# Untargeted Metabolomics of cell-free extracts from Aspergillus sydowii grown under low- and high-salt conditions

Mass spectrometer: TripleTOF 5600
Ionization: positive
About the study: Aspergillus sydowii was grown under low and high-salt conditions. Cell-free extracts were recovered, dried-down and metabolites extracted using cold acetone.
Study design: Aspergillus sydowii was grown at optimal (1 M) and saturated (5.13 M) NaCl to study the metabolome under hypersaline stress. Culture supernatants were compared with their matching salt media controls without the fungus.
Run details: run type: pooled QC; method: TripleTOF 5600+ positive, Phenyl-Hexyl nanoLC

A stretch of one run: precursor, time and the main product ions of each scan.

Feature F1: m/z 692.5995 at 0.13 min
576.548 0.81
536.828 0.43
530.615 0.54
528.602 0.37
526.620 0.38
518.587 1.00
516.596 0.39
504.714 0.37
480.700 0.31
472.662 0.86
470.667 0.59
466.654 0.29
440.714 0.38
420.737 0.32
414.715 0.31
412.710 0.45
382.757 0.31
365.089 0.35
304.813 0.34
302.816 0.35
203.047 0.48
80.946 0.44

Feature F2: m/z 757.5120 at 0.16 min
750.492 0.20
744.549 0.34
734.517 0.22
720.572 0.19
704.497 0.22
689.174 0.14
676.590 0.35
625.653 0.27
581.692 0.18
573.816 0.19
547.763 0.17
542.570 0.16
527.143 0.17
524.629 0.19
513.747 0.16
498.656 0.18
487.793 0.20
463.821 0.18
365.096 1.00
256.817 0.20
203.044 0.75
80.945 0.40

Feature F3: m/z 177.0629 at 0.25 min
130.997 0.25
89.058 1.00
84.958 0.21
61.029 0.26

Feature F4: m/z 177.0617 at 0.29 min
177.063 0.26
131.001 0.22
89.061 1.00
84.961 0.18
61.031 0.27

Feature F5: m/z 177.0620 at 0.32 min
177.063 0.26
131.001 0.21
89.061 1.00
84.961 0.16
61.031 0.26

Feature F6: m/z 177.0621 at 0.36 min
130.997 0.20
89.058 1.00
84.958 0.16
61.029 0.26

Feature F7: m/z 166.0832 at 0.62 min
166.085 1.00
157.016 0.04
149.059 0.04
137.054 0.06
131.049 0.03
121.064 0.09
120.080 0.87
98.977 0.03

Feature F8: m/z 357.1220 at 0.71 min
320.957 0.02
320.901 0.02
311.049 0.02
298.990 0.03
283.046 0.03
274.830 0.08
269.046 0.08
268.995 0.10
266.999 0.04
264.984 0.02
253.046 0.05
239.162 0.02
238.853 0.03
223.037 0.03
216.867 0.03
203.051 1.00
203.007 0.08
179.024 0.03
164.929 0.14

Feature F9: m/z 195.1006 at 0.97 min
177.163 0.45
177.094 0.10
177.070 0.31
167.067 0.15
163.075 0.07
154.947 0.04
153.951 0.04
153.048 0.14
149.098 0.04
149.048 0.25
149.023 0.35
136.931 1.00
131.002 0.12
125.071 0.04
125.019 0.05
121.005 0.11
118.918 0.07
109.027 0.06
107.086 0.04
107.048 0.06
105.029 0.04
89.058 0.05

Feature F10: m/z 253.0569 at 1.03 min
207.073 0.02
197.117 0.05
194.973 0.07
155.081 1.00
137.064 0.04
136.930 0.06
136.060 0.05

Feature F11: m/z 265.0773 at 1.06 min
265.079 0.95
219.046 0.03
219.018 0.04
218.931 0.04
207.073 0.09
205.003 0.09
191.023 0.03
177.063 1.00
177.004 0.04
173.012 0.71
158.997 0.12
149.031 0.14
144.981 0.05
136.931 0.02
84.960 0.04

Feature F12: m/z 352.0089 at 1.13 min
352.010 0.22
334.038 0.04
323.983 0.08
310.972 0.06
307.984 0.20
306.974 0.31
306.036 0.02
305.969 1.00
288.962 0.03
282.163 0.03
272.047 0.04
263.958 0.19
263.139 0.02
247.877 0.05
245.961 0.03
234.903 0.02
217.996 0.03
217.981 0.04
213.956 0.03
198.045 0.04
185.104 0.02
155.078 0.07

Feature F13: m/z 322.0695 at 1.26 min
322.072 0.05
305.158 0.17
276.025 0.07
275.931 0.05
234.016 1.00
233.980 0.08
233.909 0.05
218.992 0.12
192.005 0.06
190.024 0.09
188.983 0.80
188.009 0.35
175.980 0.06
160.987 0.23
160.954 0.15
160.025 0.05
158.973 0.35
147.951 0.05
146.972 0.06
145.965 0.06
143.984 0.04
132.956 0.06

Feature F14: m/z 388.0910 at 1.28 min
371.101 0.24
355.066 1.00
342.055 0.05
341.956 0.05
341.941 0.06
322.009 0.04
300.039 0.47
298.024 0.03
290.080 0.05
285.013 0.03
269.980 0.03
266.998 0.21
260.123 0.03
256.007 0.03
255.005 0.27
254.032 0.25
253.997 0.04
244.126 0.06
241.998 0.06
227.010 0.09
225.964 0.03
154.073 0.06

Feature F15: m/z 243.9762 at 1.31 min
243.975 0.13
226.081 0.12
226.051 0.06
226.004 0.12
203.006 0.08
198.943 0.13
198.131 0.11
198.027 0.12
197.961 0.06
197.938 0.69
197.899 0.30
185.900 1.00
182.913 0.11
169.905 0.34
157.032 0.06
156.085 0.80
155.081 0.46
153.907 0.12
140.032 0.07
128.053 0.06
116.072 0.07
112.049 0.12

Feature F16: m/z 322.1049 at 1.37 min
304.103 0.05
276.032 0.09
263.133 0.04
234.913 0.05
234.017 1.00
233.991 0.08
218.995 0.11
217.991 0.05
192.010 0.11
190.027 0.19
189.996 0.05
188.983 0.92
188.011 0.36
185.958 0.04
175.974 0.17
175.121 0.04
160.988 0.24
160.954 0.06
158.972 0.42
145.957 0.05
143.985 0.05
131.952 0.05

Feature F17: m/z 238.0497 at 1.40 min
220.119 0.08
220.091 0.04
220.073 0.07
196.972 0.06
192.098 0.04
192.052 0.05
192.008 1.00
191.965 0.05
191.938 0.05
176.984 0.37
164.987 0.04
148.020 0.14
147.981 0.06
146.973 0.71
146.002 0.60
145.962 0.11
136.061 0.04
133.965 0.07
131.950 0.20
116.962 0.12
115.955 0.05
102.948 0.06

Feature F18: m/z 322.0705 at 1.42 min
305.165 0.06
276.027 0.04
234.909 0.03
234.018 1.00
233.984 0.08
229.008 0.03
218.993 0.10
206.998 0.03
192.010 0.07
190.026 0.11
189.994 0.06
188.983 0.90
188.013 0.44
175.975 0.12
161.994 0.03
160.989 0.20
160.953 0.07
158.972 0.38
157.964 0.03
146.976 0.03
143.987 0.03
116.966 0.04

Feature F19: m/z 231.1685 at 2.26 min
231.170 0.48
191.022 0.05
189.989 0.05
188.990 0.04
185.162 0.03
185.092 0.05
185.051 0.09
184.999 0.03
183.032 0.02
173.011 1.00
171.101 0.06
160.955 0.03
143.957 0.03
143.142 0.03
143.082 0.02
143.000 0.22
129.055 0.06
128.953 0.02
127.024 0.04
86.098 0.17
84.961 0.23

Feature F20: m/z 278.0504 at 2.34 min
261.080 0.19
260.129 0.11
232.015 1.00
190.983 0.47
190.012 0.19
189.989 0.38
188.984 0.22
188.014 0.37
186.985 0.53
186.015 0.18
175.976 0.13
174.015 0.20
173.012 0.28
160.990 0.17
160.957 0.11
159.979 0.10
158.993 0.21
158.973 0.39
156.978 0.23
145.966 0.12
143.957 0.12
131.948 0.11

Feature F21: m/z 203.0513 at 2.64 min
203.054 0.66
185.129 0.03
185.048 0.03
184.993 0.04
183.050 0.02
175.044 0.09
161.133 0.03
161.095 0.04
157.981 0.02
157.130 0.06
157.096 0.24
157.033 1.00
156.964 0.05
147.080 0.03
145.120 0.03
142.999 0.02
132.102 0.12
129.069 0.07
129.003 0.28
115.114 0.05
115.075 0.02
86.994 0.05

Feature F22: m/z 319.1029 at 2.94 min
301.117 0.03
273.092 0.06
273.069 0.06
273.041 0.06
272.996 0.04
271.089 0.03
261.059 0.05
261.001 0.05
259.240 0.06
255.036 0.03
254.874 0.04
233.768 0.04
231.049 0.07
230.134 0.04
221.086 0.09
203.086 0.04
191.024 0.05
174.111 0.07
173.011 1.00
157.048 0.05
142.999 0.11
84.960 0.06

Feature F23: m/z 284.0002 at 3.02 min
283.998 0.06
253.998 0.10
242.979 0.03
239.976 0.06
238.962 0.09
238.075 0.04
237.961 0.05
237.920 0.16
214.923 0.04
210.932 0.12
196.961 0.05
195.949 0.06
195.911 0.09
188.015 0.08
183.909 0.04
175.977 0.03
168.913 0.03
165.898 0.12
158.972 0.11
152.056 1.00
136.068 0.03
135.029 0.07

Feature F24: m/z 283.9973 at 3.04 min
268.008 0.04
253.996 0.08
242.972 0.06
239.970 0.10
238.968 0.06
237.922 0.14
210.932 0.13
209.924 0.05
196.955 0.07
195.950 0.05
195.910 0.14
192.925 0.05
188.012 0.06
183.910 0.05
178.910 0.04
175.974 0.04
165.938 0.04
165.901 0.15
158.975 0.12
155.077 0.04
152.055 1.00
135.031 0.05

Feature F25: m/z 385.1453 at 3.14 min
367.125 0.21
339.019 0.03
327.069 0.10
327.043 0.03
325.083 0.03
321.054 0.03
297.086 0.07
297.070 0.05
297.028 0.11
295.103 0.15
293.020 0.06
281.114 0.03
281.052 1.00
268.994 0.04
257.040 0.09
239.033 0.60
221.084 0.18
211.015 0.04
207.032 0.17
169.098 0.04
156.077 0.03
147.063 0.16

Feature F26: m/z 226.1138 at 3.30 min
226.113 0.87
210.033 0.23
209.122 0.05
209.091 1.00
209.038 0.06
208.099 0.08
208.037 0.03
196.952 0.03
185.087 0.03
185.050 0.06
184.879 0.02
181.097 0.15
180.064 0.05
179.060 0.04
167.031 0.02
166.096 0.04
154.996 0.03
151.029 0.04
141.964 0.02
138.053 0.07
124.008 0.02
123.006 0.05

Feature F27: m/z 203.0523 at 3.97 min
203.049 0.29
161.098 0.03
157.109 0.07
157.090 0.07
157.035 1.00
156.963 0.27
147.085 0.13
129.004 0.28
128.997 0.06
84.957 0.08

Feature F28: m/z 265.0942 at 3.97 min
247.115 0.08
219.064 0.05
219.049 0.22
177.129 0.07
177.093 0.02
177.066 0.57
177.026 0.05
173.009 1.00
169.104 0.07
160.973 0.04
149.033 0.23
149.019 0.06
129.111 0.04
107.052 0.09
84.960 0.05

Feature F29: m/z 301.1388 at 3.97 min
301.138 1.00
285.060 0.07
285.045 0.33
284.129 0.06
283.034 0.14
271.030 0.07
266.999 0.05
256.004 0.38
255.038 0.09
255.028 0.17
255.001 0.32
243.223 0.16
239.035 0.10
228.016 0.09
227.018 0.05
213.218 0.13
212.987 0.05
212.012 0.11
211.013 0.07
209.001 0.11
126.075 0.05
71.088 0.05

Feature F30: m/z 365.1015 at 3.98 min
365.102 0.89
319.042 0.07
306.975 0.05
277.016 0.05
211.105 1.00
203.052 0.06
155.081 0.05

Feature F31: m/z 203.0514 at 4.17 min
203.052 0.71
201.062 0.03
185.046 0.02
184.998 0.05
183.048 0.04
175.043 0.10
175.025 0.03
174.964 0.02
161.099 0.04
157.128 0.03
157.095 0.09
157.034 1.00
156.965 0.06
147.078 0.03
145.123 0.03
139.110 0.03
133.103 0.03
132.102 0.03
129.071 0.07
129.003 0.29
115.112 0.05
86.994 0.05

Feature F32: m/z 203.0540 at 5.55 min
184.997 0.03
184.990 0.06
183.046 0.04
175.043 0.11
175.018 0.03
161.095 0.05
158.969 0.02
157.122 0.03
157.033 1.00
157.011 0.04
156.975 0.05
156.964 0.04
147.081 0.05
147.008 0.03
145.120 0.03
144.957 0.03
139.113 0.03
129.068 0.06
129.003 0.29
115.112 0.05
115.078 0.03
86.993 0.05

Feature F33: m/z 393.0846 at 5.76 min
360.072 0.29
357.215 0.77
347.834 0.38
347.161 0.38
347.121 0.76
347.045 0.57
347.023 1.00
311.049 0.27
309.180 0.58
305.126 0.27
305.032 0.63
305.013 0.45
304.008 0.53
301.137 0.27
258.874 0.33
244.872 0.32
235.011 0.24
233.015 0.47
214.987 0.30
151.033 0.25
149.029 0.59
136.932 0.42

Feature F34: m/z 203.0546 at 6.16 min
203.054 0.18
184.989 0.06
183.048 0.06
175.045 0.09
175.029 0.05
161.094 0.03
158.971 0.03
157.118 0.04
157.034 1.00
156.962 0.08
147.080 0.03
145.118 0.03
145.028 0.03
143.087 0.03
143.004 0.02
142.970 0.02
139.964 0.03
129.069 0.07
129.003 0.27
115.111 0.04
115.077 0.03
86.994 0.05

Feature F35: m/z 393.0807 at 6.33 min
393.084 1.00
375.152 0.04
357.214 0.03
347.110 0.05
347.025 0.33
346.960 0.05
339.205 0.03
335.095 0.02
329.148 0.02
323.025 0.07
309.177 0.22
307.161 0.06
307.109 0.06
305.022 0.02
304.999 0.03
285.050 0.06
278.904 0.05
261.023 0.01
248.887 0.06
246.887 0.04
150.019 0.06
123.044 0.04

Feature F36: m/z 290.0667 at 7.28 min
245.095 1.00
243.981 0.61
243.942 0.15
243.882 0.15
232.020 0.68
225.948 0.22
214.034 0.13
201.999 0.27
197.936 0.56
197.900 0.24
190.990 0.20
186.988 0.39
186.017 0.29
185.903 0.37
181.095 0.59
173.977 0.11
173.960 0.12
169.906 0.11
159.076 0.11
156.977 0.34
156.002 0.11
155.968 0.12

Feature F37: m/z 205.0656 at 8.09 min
188.069 1.00
159.975 0.06
159.091 0.02
159.030 0.04
158.973 0.10
149.023 0.10
146.059 0.14
144.081 0.04

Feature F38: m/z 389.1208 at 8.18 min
372.099 0.37
371.117 0.04
356.070 1.00
343.103 0.05
343.017 0.05
342.899 0.10
306.841 0.04
301.150 0.04
301.128 0.10
297.866 0.09
297.082 0.11
282.075 0.05
281.052 0.44
280.855 0.04
268.012 0.03
268.000 0.10
266.995 0.12
255.058 0.12
252.835 0.07
223.064 0.46
207.031 0.29
149.044 0.20

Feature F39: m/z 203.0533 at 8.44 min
203.057 0.14
185.084 0.04
185.057 0.02
184.990 0.07
183.048 0.05
181.037 0.03
175.043 0.12
161.965 0.02
161.096 0.03
158.975 0.03
157.125 0.04
157.034 1.00
156.961 0.09
147.081 0.03
145.124 0.03
144.958 0.03
129.071 0.06
129.002 0.28
127.025 0.02
115.114 0.05
98.976 0.03
86.993 0.05

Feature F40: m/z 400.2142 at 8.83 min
400.212 1.00
354.023 0.05
336.140 0.04
325.201 0.13
325.186 0.10
313.047 0.04
312.044 0.13
301.160 0.08
301.147 0.18
297.197 0.17
281.110 0.04
272.161 0.15
271.035 0.19
261.126 0.04
254.148 0.11
244.127 0.49
226.118 0.11
169.139 0.06
169.090 0.05
155.085 0.06
155.076 0.05
70.067 0.06

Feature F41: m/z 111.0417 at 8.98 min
111.042 1.00
93.071 0.02
90.030 0.01
69.072 0.14
55.057 0.01

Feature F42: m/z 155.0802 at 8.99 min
155.081 1.00
137.133 0.07
137.090 0.06
127.093 0.01
127.083 0.02
127.013 0.02
113.939 0.01
109.101 0.06
109.024 0.02
95.094 0.01
95.085 0.01
81.072 0.07
80.993 0.02
70.068 0.02
67.057 0.02

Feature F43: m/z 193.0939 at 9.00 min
175.147 0.40
175.031 0.64
165.093 0.29
165.062 0.29
165.017 0.10
161.092 0.19
149.051 0.37
147.987 0.68
147.976 0.46
147.062 1.00
146.997 0.91
146.985 0.18
146.973 0.23
133.058 0.26
129.011 0.09
116.962 0.24

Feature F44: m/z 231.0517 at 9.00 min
203.048 0.05
191.020 0.02
189.980 0.07
185.167 0.04
184.999 0.14
184.986 0.05
173.033 0.05
173.011 1.00
167.100 0.05
157.080 0.03
143.145 0.05
143.104 0.03
143.003 0.21
138.999 0.03
132.103 0.06
129.054 0.09
128.950 0.07
127.024 0.04
126.953 0.03
121.070 0.03
84.959 0.12
72.080 0.29

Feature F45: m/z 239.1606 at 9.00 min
239.160 1.00
221.085 0.04
221.072 0.01
197.072 0.10
193.923 0.01
193.102 0.04
193.042 0.10
192.941 0.02
181.053 0.07
179.067 0.01
179.032 0.02
169.897 0.01
165.013 0.07
165.005 0.01
155.070 0.02
151.037 0.01
151.028 0.01
147.005 0.04
145.993 0.01
145.007 0.02
128.955 0.01
123.000 0.01

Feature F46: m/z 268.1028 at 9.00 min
222.158 0.05
204.062 0.03
136.061 1.00
133.048 0.04

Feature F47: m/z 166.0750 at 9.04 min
158.990 0.04
157.017 0.65
149.020 0.09
148.062 0.04
146.061 0.18
137.054 1.00
136.935 0.07
124.958 0.02
123.039 0.02
123.031 0.07
122.066 0.03
122.049 0.22
120.082 0.29
110.065 0.03
108.050 0.04
108.038 0.07
98.977 0.51
74.027 0.16
59.052 0.28

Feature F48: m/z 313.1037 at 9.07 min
295.074 0.12
277.120 0.09
275.069 0.13
273.076 0.15
267.146 0.17
267.069 0.21
257.248 0.15
255.271 0.08
255.063 1.00
254.997 0.08
239.078 0.09
227.066 0.12
224.984 0.68
223.062 0.13
209.059 0.19
207.028 0.09
169.094 0.08
166.938 0.12
149.024 0.48
142.944 0.19
136.930 0.42
91.056 0.18

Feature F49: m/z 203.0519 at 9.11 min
203.052 1.00
175.078 0.03
175.045 0.04
175.027 0.03
164.931 0.07
161.149 0.02
157.098 0.02
157.063 0.08
157.035 0.30
157.017 0.19
156.984 0.08
156.952 0.05
147.115 0.02
147.085 0.03
145.119 0.03
143.001 0.03
129.068 0.05
129.003 0.11
115.107 0.02
98.978 0.09
84.961 0.02
57.071 0.01

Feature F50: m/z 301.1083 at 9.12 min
285.046 0.24
283.126 0.04
283.051 0.11
274.153 0.05
273.073 0.14
267.001 0.04
260.003 0.03
255.126 0.05
255.064 1.00
255.006 0.10
254.846 0.03
243.078 0.04
243.023 0.03
227.071 0.05
213.124 0.06
209.056 0.18
209.008 0.07
203.052 0.10
196.861 0.04
166.944 0.04
158.998 0.05
84.960 0.06

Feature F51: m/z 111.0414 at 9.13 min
111.045 1.00
90.029 0.11
69.075 0.11
69.069 0.04
56.970 0.02

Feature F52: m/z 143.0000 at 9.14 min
143.001 0.60
126.055 0.06
126.048 0.02
122.052 0.10
98.974 0.17
84.961 1.00
69.068 0.03
67.054 0.02

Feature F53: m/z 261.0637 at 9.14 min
243.082 0.03
215.079 0.03
205.079 0.04
203.050 0.02
197.093 0.07
191.024 0.08
173.011 1.00
157.040 0.14
145.049 0.03
98.987 0.04
98.974 0.03
84.960 0.15

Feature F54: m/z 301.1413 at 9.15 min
301.140 0.41
285.066 0.03
285.038 0.11
284.036 0.06
283.063 0.04
283.042 0.04
273.076 0.24
272.084 0.04
269.006 0.03
267.012 0.04
255.062 1.00
255.039 0.04
245.097 0.03
227.077 0.03
224.983 0.03
213.069 0.04
212.986 0.06
209.066 0.08
209.054 0.03
209.005 0.03
197.081 0.05
84.957 0.02

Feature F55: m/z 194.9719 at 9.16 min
194.972 0.31
187.025 0.02
177.165 0.19
177.100 0.03
177.078 0.09
177.016 0.06
167.069 0.14
158.998 0.03
154.938 0.05
153.954 0.05
153.051 0.18
149.056 0.23
149.021 0.14
136.930 1.00
133.088 0.07
131.003 0.13
125.018 0.03
121.023 0.02
118.920 0.08
105.028 0.03
98.974 0.03
89.060 0.11

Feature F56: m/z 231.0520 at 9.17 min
191.017 0.03
187.028 0.02
185.171 0.03
173.010 1.00
171.107 0.03
143.997 0.03
143.958 0.04
143.001 0.24
129.056 0.04
127.021 0.03
84.960 0.17
72.084 0.10

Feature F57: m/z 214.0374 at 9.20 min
214.040 0.05
173.012 1.00
158.023 0.34
141.002 0.23
140.996 0.03
127.028 0.19
125.990 0.08
84.961 0.46

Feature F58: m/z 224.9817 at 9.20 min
224.982 0.49
211.008 0.05
209.045 0.05
209.027 0.34
207.072 0.03
197.074 0.18
183.095 0.12
179.063 0.12
179.035 0.03
179.020 0.07
178.987 0.05
166.942 0.06
155.063 0.03
154.940 0.03
151.032 0.14
151.001 0.09
142.084 0.05
136.930 1.00
132.972 0.06
123.001 0.22
118.923 0.12

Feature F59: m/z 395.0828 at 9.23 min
395.088 0.29
386.670 0.03
359.162 0.03
349.854 0.08
349.041 0.14
337.069 0.12
337.054 0.04
331.168 0.15
325.045 0.08
316.151 0.04
310.138 0.06
307.037 1.00
303.079 0.06
291.047 0.08
288.958 0.10
286.141 0.05
275.088 0.04
234.914 0.04
218.929 0.03
143.117 0.03
136.929 0.13
129.066 0.06

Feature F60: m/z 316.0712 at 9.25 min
316.069 0.48
298.136 0.10
298.067 0.09
289.035 0.06
282.053 0.14
275.031 0.28
271.037 1.00
270.058 0.37
270.033 0.23
258.036 0.10
243.042 0.17
240.015 0.06
229.025 0.07
227.042 0.11
224.070 0.12
213.965 0.36
211.917 0.06
207.027 0.08
198.982 0.13
197.992 0.08
172.133 0.06
169.973 0.07

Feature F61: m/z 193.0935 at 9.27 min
193.093 1.00
177.075 0.03
175.147 0.09
175.085 0.07
174.975 0.03
165.105 0.06
163.083 0.01
149.058 0.04
149.048 0.04
147.987 0.04
147.091 0.01
147.062 0.12
147.048 0.08
147.009 0.04
146.999 0.03
146.975 0.14
131.939 0.04
89.064 0.01
88.954 0.04
73.938 0.02

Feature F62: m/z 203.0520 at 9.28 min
203.051 1.00
185.121 0.02
183.047 0.02
175.040 0.02
167.071 0.02
161.095 0.02
157.982 0.03
157.134 0.01
157.063 0.05
157.033 0.26
145.113 0.01
144.957 0.01
139.113 0.02
139.073 0.01
133.091 0.02
129.068 0.05
129.032 0.01
129.004 0.11
115.111 0.01
115.084 0.02
98.976 0.03
81.072 0.03

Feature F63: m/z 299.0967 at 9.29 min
299.096 0.44
283.048 1.00
281.052 0.13
267.021 0.07
257.249 0.08
253.080 0.03
253.024 0.03
250.975 0.02
243.062 0.04
206.979 0.03
186.999 0.06
164.979 0.02
